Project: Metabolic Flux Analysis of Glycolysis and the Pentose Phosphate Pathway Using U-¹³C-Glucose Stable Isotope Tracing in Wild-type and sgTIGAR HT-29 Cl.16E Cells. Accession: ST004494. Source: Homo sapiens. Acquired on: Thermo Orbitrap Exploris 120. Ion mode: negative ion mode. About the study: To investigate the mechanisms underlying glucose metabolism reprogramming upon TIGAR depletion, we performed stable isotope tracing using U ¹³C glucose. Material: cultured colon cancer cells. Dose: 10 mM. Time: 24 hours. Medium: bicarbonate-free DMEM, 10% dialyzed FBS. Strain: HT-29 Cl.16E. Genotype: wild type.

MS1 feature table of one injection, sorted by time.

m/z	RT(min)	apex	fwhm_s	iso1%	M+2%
411.993	4.14	4.1e5	2	-	-
117.019	4.14	2.5e5	4	-	-
193.026	4.14	2.2e5	2	-	-
268.094	4.14	2.2e5	1	-	-
603.000	4.14	2.1e5	2	-	-
89.024	4.14	1.0e6	5	-	-
418.001	4.14	6.8e5	2	-	-
543.015	4.14	4.3e5	2	-	-
92.047	4.14	3.0e5	2	-	-
419.997	4.14	1.9e5	2	-	-
130.087	4.15	8.8e5	7	-	-
564.997	4.15	5.9e5	1	-	-
116.929	4.15	5.8e5	5	-	-
372.119	4.15	4.0e5	1	-	-
85.004	4.15	3.7e5	2	-	-
440.029	4.15	2.8e5	2	-	-
112.986	4.15	2.8e5	7	-	-
374.094	4.15	2.8e5	2	-	-
436.113	4.15	1.9e6	2	15	-
92.034	4.15	1.9e6	3	-	-
385.131	4.15	1.6e6	2	-	-
358.112	4.15	1.3e6	2	-	-
286.040	4.15	1.1e6	1	-	-
442.133	4.15	8.5e5	1	-	-
283.114	4.15	8.3e5	2	-	-
424.056	4.15	4.8e5	1	-	-
210.981	4.15	2.1e5	2	-	-
235.037	4.15	2.0e5	3	-	-
238.047	4.16	2.0e6	1	-	-
72.009	4.16	1.8e6	3	-	-
159.002	4.16	8.9e5	1	-	-
112.052	4.16	7.2e5	7	-	-
161.046	4.16	6.1e5	1	-	-
149.046	4.16	5.1e5	1	-	-
116.072	4.16	5.1e5	4	-	-
89.043	4.16	3.2e5	1	-	-
244.102	4.16	1.5e6	1	-	-
114.056	4.16	5.8e5	2	-	-
370.017	4.16	1.5e6	1	-	-
911.080	4.16	1.3e6	1	-	-
780.030	4.16	9.3e5	1	-	-
288.014	4.16	8.0e5	1	-	-
170.043	4.16	7.7e5	1	-	-
833.113	4.17	1.8e6	3	-	-
176.010	4.17	1.7e6	2	-	-
704.084	4.17	1.4e6	1	-	-
458.074	4.17	1.2e6	1	-	-
915.116	4.17	1.2e6	1	-	-
376.071	4.17	9.6e5	1	-	-
485.003	4.17	8.6e5	1	-	-
550.048	4.17	7.2e5	2	-	-
178.007	4.17	6.5e5	1	-	-
305.010	4.17	1.7e6	3	-	-
118.970	4.17	1.5e6	8	-	-
646.141	4.17	7.9e5	2	-	-
124.002	4.17	5.7e5	1	-	-
341.094	4.18	1.9e6	2	-	-
215.065	4.18	1.1e6	2	-	-
904.009	4.18	7.0e5	1	-	-
387.042	4.18	1.8e6	1	-	-
633.067	4.18	1.5e6	1	-	-
446.982	4.18	1.4e6	3	-	-
76.897	4.18	1.3e6	2	-	-
282.976	4.18	1.3e6	4	-	-
855.000	4.18	1.1e6	6	-	-
774.994	4.18	9.7e5	4	-	-
86.009	4.18	8.8e5	2	-	-
306.033	4.18	8.0e5	3	-	-
76.256	4.18	6.7e5	2	-	-
834.116	4.18	5.9e5	2	-	-
537.017	4.19	2.0e6	2	-	-
198.976	4.19	1.9e6	2	-	-
619.019	4.19	1.6e6	10	-	-
990.566	4.19	1.2e6	2	-	-
607.066	4.19	1.2e6	4	-	-
701.022	4.19	1.8e6	5	-	-
554.040	4.19	1.7e6	8	-	-
528.985	4.20	1.3e6	4	-	-
610.988	4.20	1.3e6	4	-	-
694.077	4.20	1.2e6	3	-	-
800.049	4.20	9.9e5	2	-	-
949.565	4.20	9.5e5	2	-	-
772.997	4.20	1.6e6	5	-	-
364.979	4.20	1.3e6	7	-	-
455.014	4.20	1.3e6	6	-	-
117.258	4.20	5.5e5	11	-	-
1031.567	4.21	1.6e6	3	-	-
291.007	4.21	1.3e6	6	-	-
783.026	4.21	7.9e5	4	-	-
96.757	4.21	7.4e5	4	-	-
79.561	4.21	2.0e6	3	-	-
127.001	4.21	1.2e6	7	-	-
692.991	4.21	1.2e6	7	-	-
216.018	4.21	9.5e5	2	-	-
137.759	4.21	6.9e5	2	-	-
1014.530	4.22	1.5e6	6	-	-
920.547	4.22	1.4e6	4	-	-
740.003	4.22	9.2e5	2	-	-
202.074	4.22	1.1e6	8	-	-
106.784	4.23	1.5e6	9	-	-
137.759	4.23	8.0e5	2	-	-
964.055	4.23	7.8e5	4	-	-
158.260	4.23	7.2e5	8	-	-
306.020	4.23	9.7e5	5	-	-
124.002	4.24	1.1e6	3	-	-
79.561	4.24	2.0e6	2	-	-
891.025	4.24	1.8e6	6	-	-
658.000	4.24	8.7e5	13	-	-
88.672	4.24	8.3e5	10	-	-
76.256	4.24	7.9e5	6	-	-
607.077	4.25	9.3e5	8	-	-
96.757	4.25	7.3e5	3	-	-
879.546	4.25	8.8e5	4	-	-
97.784	4.25	6.3e5	6	-	-
551.010	4.25	1.2e6	2	-	-
701.073	4.25	5.6e5	2	-	-
472.037	4.26	1.2e6	8	-	-
537.066	4.26	7.6e5	2	-	-
469.007	4.26	1.9e6	11	-	-
79.561	4.26	1.7e6	5	-	-
800.050	4.26	1.1e6	3	-	-
137.759	4.26	6.8e5	4	-	-
633.001	4.27	1.6e6	7	-	-
373.010	4.27	1.5e6	9	-	-
891.527	4.27	1.2e6	5	-	-
973.530	4.28	1.9e6	3	-	-
715.080	4.28	1.4e6	3	-	-
933.029	4.28	6.4e5	1	-	-
124.002	4.29	6.5e5	5	-	-
783.026	4.29	6.2e5	5	-	-
447.035	4.29	5.9e5	3	-	-
96.757	4.29	5.6e5	1	-	-
636.043	4.29	1.8e6	8	-	-
921.049	4.29	9.8e5	2	-	-
387.013	4.30	1.7e6	11	-	-
305.014	4.30	1.7e6	4	-	-
1043.552	4.30	1.3e6	9	-	-
607.066	4.30	7.3e5	3	-	-
203.074	4.30	6.9e5	6	-	-
387.005	4.30	6.5e5	3	-	-
928.042	4.30	8.4e5	3	-	-
601.034	4.30	5.8e5	2	-	-
137.759	4.30	5.1e5	5	-	-
846.040	4.31	1.2e6	2	-	-
364.979	4.31	8.8e5	3	-	-
715.070	4.31	8.0e5	2	-	-
895.018	4.31	9.8e5	13	-	-
223.027	4.31	8.3e5	3	-	-
650.013	4.31	6.9e5	5	-	-
446.982	4.31	5.9e5	4	-	-
740.003	4.32	1.2e6	8	-	-
974.030	4.32	6.5e5	1	-	-
855.000	4.32	5.4e5	2	-	-
611.072	4.33	7.1e5	6	-	-
977.021	4.33	6.7e5	6	-	-
509.022	4.34	1.6e6	15	-	-
986.012	4.34	1.5e6	5	32	-
76.256	4.34	4.7e5	2	-	-
551.060	4.34	1.1e6	1	-	-
305.038	4.34	6.1e5	3	-	-
469.051	4.34	1.1e6	2	-	-
551.010	4.34	7.4e5	3	-	-
447.067	4.34	5.5e5	4	-	-
201.058	4.35	4.8e5	2	-	-
492.990	4.35	1.6e6	15	-	-
732.016	4.35	6.2e5	5	-	-
143.023	4.35	5.3e5	3	-	-
134.047	4.35	2.5e5	2	-	-
822.006	4.36	1.5e6	8	44	-
944.007	4.36	1.1e6	8	58	-
79.561	4.36	7.4e5	3	-	-
892.028	4.36	3.7e5	3	-	-
249.120	4.36	3.5e5	2	-	-
410.987	4.36	1.6e6	12	-	-
143.991	4.36	1.2e6	7	-	-
591.025	4.36	9.9e5	4	-	-
99.006	4.36	6.1e5	11	-	-
903.507	4.36	5.9e5	5	-	-
633.008	4.36	4.1e5	2	-	-
528.985	4.36	3.7e5	5	-	-
862.004	4.37	7.8e5	5	-	-
263.012	4.37	7.2e5	4	-	-
874.486	4.37	4.8e5	5	-	-
741.004	4.37	3.8e5	4	-	-
427.019	4.37	1.0e6	14	-	-
423.112	4.37	3.9e5	3	-	-
306.021	4.37	3.8e5	2	-	-
813.015	4.38	1.3e6	18	29	-
447.035	4.38	7.0e5	7	-	-
283.029	4.38	6.8e5	10	-	-
956.489	4.38	5.2e5	2	-	-
529.070	4.38	4.5e5	4	-	-
320.997	4.38	3.3e5	7	-	-
341.109	4.38	1.5e6	3	27	-
246.042	4.38	1.3e6	8	-	-
780.001	4.38	6.9e5	4	-	-
636.010	4.38	5.9e5	5	-	-
365.031	4.38	4.6e5	5	-	-
800.016	4.38	3.1e5	4	-	-
82.004	4.38	2.3e5	2	-	-
91.223	4.38	2.0e5	4	-	-
345.015	4.39	1.2e6	10	-	-
403.000	4.39	9.2e5	8	-	-
996.989	4.39	4.4e5	4	-	-
73.029	4.39	2.1e5	1	-	-
873.984	4.39	8.8e5	4	-	-
985.510	4.39	7.3e5	7	-	-
1037.990	4.39	6.3e5	2	-	-
130.087	4.39	6.3e5	15	-	-
821.504	4.39	5.0e5	4	-	-
693.076	4.39	3.9e5	4	-	-
905.011	4.39	3.5e5	3	-	-
780.502	4.39	2.8e5	3	-	-
120.032	4.39	3.0e5	9	-	-
112.922	4.39	2.2e5	9	-	-
410.048	4.40	3.7e5	6	-	-
751.482	4.40	2.9e5	2	-	-
305.079	4.40	2.6e5	2	-	-
775.079	4.40	2.0e5	4	-	-
510.025	4.40	2.0e5	5	-	-
914.986	4.40	5.9e5	3	71	-
168.989	4.41	3.8e5	36	-	-
778.992	4.41	3.8e5	2	-	-
997.490	4.41	2.8e5	5	-	-
246.981	4.41	2.3e5	2	-	-
70.338	4.41	2.0e6	2	-	-
1008.969	4.41	9.7e5	6	20	-
832.983	4.41	7.8e5	4	-	-
955.988	4.41	4.7e5	3	-	-
709.978	4.41	3.0e5	8	-	-
164.039	4.42	1.3e6	7	-	-
74.025	4.42	7.4e5	2	-	-
896.022	4.42	2.4e5	4	-	-
783.026	4.42	2.2e5	4	-	-
968.470	4.42	2.1e5	4	-	-
201.025	4.43	1.2e6	6	-	-
791.982	4.43	7.1e5	7	-	-
574.054	4.43	4.1e5	7	-	-
656.057	4.43	3.8e5	4	-	-
738.060	4.43	2.7e5	6	-	-
820.064	4.43	2.5e5	5	-	-
651.009	4.43	2.5e5	3	-	-
754.973	4.43	4.3e5	6	-	-
792.483	4.43	2.8e5	6	-	-
897.945	4.43	2.5e5	2	-	-
980.450	4.43	2.2e5	3	-	-
902.066	4.43	2.2e5	2	-	-
79.449	4.44	1.2e6	2	-	-
485.003	4.44	1.1e6	11	-	-
926.967	4.44	7.7e5	7	-	-
217.003	4.44	4.8e5	8	-	-
718.013	4.44	4.4e5	6	-	-
803.962	4.44	3.9e5	4	-	-
967.968	4.44	3.8e5	5	-	-
918.979	4.44	3.4e5	7	-	-
307.998	4.44	6.6e5	12	-	-
554.007	4.44	5.4e5	11	-	-
672.970	4.44	5.1e5	4	-	-
305.013	4.44	4.3e5	4	-	-
696.989	4.44	2.8e5	6	-	-
225.994	4.44	5.4e5	10	-	-
249.016	4.44	3.5e5	8	-	-
762.961	4.45	3.5e5	5	-	-
938.948	4.45	2.1e5	2	-	-
143.991	4.46	1.6e6	2	-	-
836.976	4.46	4.0e5	6	-	-
860.995	4.46	2.5e5	7	-	-
141.013	4.46	5.5e5	2	-	-
844.964	4.46	5.0e5	6	-	-
114.056	4.46	3.7e5	8	-	-
950.928	4.46	2.3e5	4	-	-
201.026	4.47	1.3e6	8	-	-
390.001	4.47	6.2e5	13	-	-
881.972	4.47	2.3e5	5	-	-
143.991	4.48	1.6e6	2	-	-
187.098	4.48	3.7e5	3	-	-
335.148	4.48	2.0e5	6	-	-
590.967	4.49	2.3e5	6	-	-
146.966	4.49	8.5e5	2	-	-
459.194	4.49	3.5e5	3	-	-
522.190	4.49	2.0e5	4	-	-
170.057	4.50	5.8e5	2	-	-
223.028	4.50	4.5e5	12	-	-
235.974	4.50	2.0e5	8	-	-
119.017	4.50	1.1e6	4	6	-
158.034	4.51	1.0e6	1	-	-
566.043	4.51	6.1e5	2	21	-
648.046	4.51	5.1e5	2	18	48
672.007	4.51	4.3e5	1	-	-
754.010	4.51	3.0e5	2	-	-
83.025	4.51	2.7e5	3	-	-
730.049	4.51	2.7e5	2	-	-
305.074	4.51	2.3e5	2	-	-
836.014	4.51	2.2e5	1	31	30
320.034	4.51	1.1e6	4	9	-
402.037	4.51	1.0e6	4	13	-
173.045	4.51	8.4e5	1	-	-
484.040	4.51	7.0e5	2	16	-
322.041	4.51	4.1e5	5	-	-
404.044	4.51	3.7e5	4	-	-
486.047	4.51	3.3e5	2	-	-
568.050	4.51	2.3e5	2	-	-
590.004	4.51	2.1e5	2	-	-
221.031	4.52	1.4e6	3	6	-
161.009	4.52	4.7e5	1	-	-
663.057	4.52	2.8e5	3	-	-
290.088	4.52	2.5e5	3	-	-
665.064	4.52	1.9e5	3	-	-
170.057	4.52	2.0e6	1	-	-
259.091	4.52	1.0e6	5	11	-
238.031	4.52	6.2e5	4	-	-
85.004	4.52	4.1e5	16	-	-
167.066	4.52	3.7e5	6	-	-
581.054	4.52	3.4e5	3	21	-
296.108	4.52	3.2e5	4	-	-
501.058	4.52	2.9e5	3	-	-
583.061	4.52	2.6e5	4	-	-
217.072	4.53	1.2e6	2	-	-
89.024	4.53	5.9e5	4	-	-
83.025	4.53	4.4e5	5	-	-
419.055	4.53	4.1e5	3	-	-
134.036	4.53	3.8e5	3	-	-
261.053	4.53	2.9e5	2	-	-
680.075	4.53	2.5e5	3	-	-
342.111	4.53	2.2e5	2	-	-
124.007	4.53	2.2e5	4	-	-
183.061	4.53	1.2e6	3	-	-
92.034	4.53	8.6e5	3	-	-
298.085	4.53	4.9e5	2	-	-
253.083	4.53	4.4e5	2	-	-
499.051	4.53	4.2e5	3	17	-
256.961	4.53	2.7e5	3	-	-
253.042	4.53	2.6e5	3	-	-
353.149	4.53	2.4e5	4	-	-
75.009	4.53	2.3e5	3	-	-
300.092	4.53	2.2e5	2	-	-
75.022	4.53	2.0e5	2	-	-
196.994	4.53	1.7e6	3	6	9
158.035	4.53	1.7e6	3	-	-
200.068	4.53	1.5e6	3	-	-
286.049	4.53	9.7e5	4	-	-
139.043	4.53	8.9e5	2	-	-
178.984	4.53	8.6e5	3	-	-
417.048	4.53	5.9e5	3	-	-
335.045	4.53	5.6e5	3	13	-
295.102	4.53	5.6e5	3	-	-
337.052	4.53	4.5e5	3	-	-
516.069	4.53	3.4e5	2	-	-
598.072	4.53	2.9e5	3	-	-
472.207	4.53	2.9e5	3	-	-
298.130	4.53	2.9e5	6	-	-
514.062	4.53	2.6e5	2	-	-
432.059	4.53	2.5e5	2	-	-
135.030	4.53	2.3e5	4	-	-
172.958	4.54	1.6e6	2	-	-
91.050	4.54	1.2e6	2	-	-
161.009	4.54	9.6e5	2	-	-
145.062	4.54	6.7e5	1	-	-
112.052	4.54	6.2e5	15	-	-
72.009	4.54	4.1e5	4	-	-
232.925	4.54	3.1e5	3	-	-
596.065	4.54	2.6e5	2	-	-
130.051	4.54	2.4e5	3	-	-
173.957	4.54	2.4e5	2	-	-
280.029	4.54	2.0e5	3	-	-
197.994	4.54	2.0e5	3	-	-
248.053	4.54	1.4e6	2	8	-
137.036	4.54	9.2e5	3	-	-
250.060	4.54	6.8e5	2	-	-
136.052	4.54	5.1e5	4	-	-
77.015	4.54	4.9e5	3	-	-
209.155	4.54	2.6e5	8	-	-
240.038	4.54	2.5e5	4	-	-
253.068	4.54	2.5e5	2	-	-
177.040	4.54	2.1e5	3	-	-
434.065	4.54	2.1e5	2	-	-
92.034	4.55	8.9e5	2	-	-
93.046	4.55	6.6e5	3	-	-
416.145	4.55	4.7e5	4	-	-
185.076	4.55	4.7e5	3	-	-
134.047	4.55	3.8e5	21	-	-
179.056	4.55	3.4e5	5	-	-
165.040	4.55	3.3e5	4	-	-
110.072	4.55	3.1e5	3	-	-
105.038	4.55	2.3e5	4	-	-
216.018	4.55	6.0e5	2	-	-
116.072	4.55	3.7e5	23	-	-
242.076	4.56	4.8e5	2	-	-
185.054	4.56	4.4e5	2	-	-
244.083	4.56	2.0e5	2	-	-
119.017	4.56	4.5e5	2	-	-
286.102	4.56	3.3e5	2	-	-
278.118	4.56	2.5e5	2	-	-
170.043	4.57	6.9e5	3	7	-
149.075	4.57	6.1e5	2	-	-
137.036	4.57	5.9e5	3	-	-
109.041	4.57	3.2e5	4	-	-
194.906	4.57	2.1e5	4	-	-
127.051	4.57	1.1e6	2	-	-
128.035	4.57	5.0e5	7	-	-
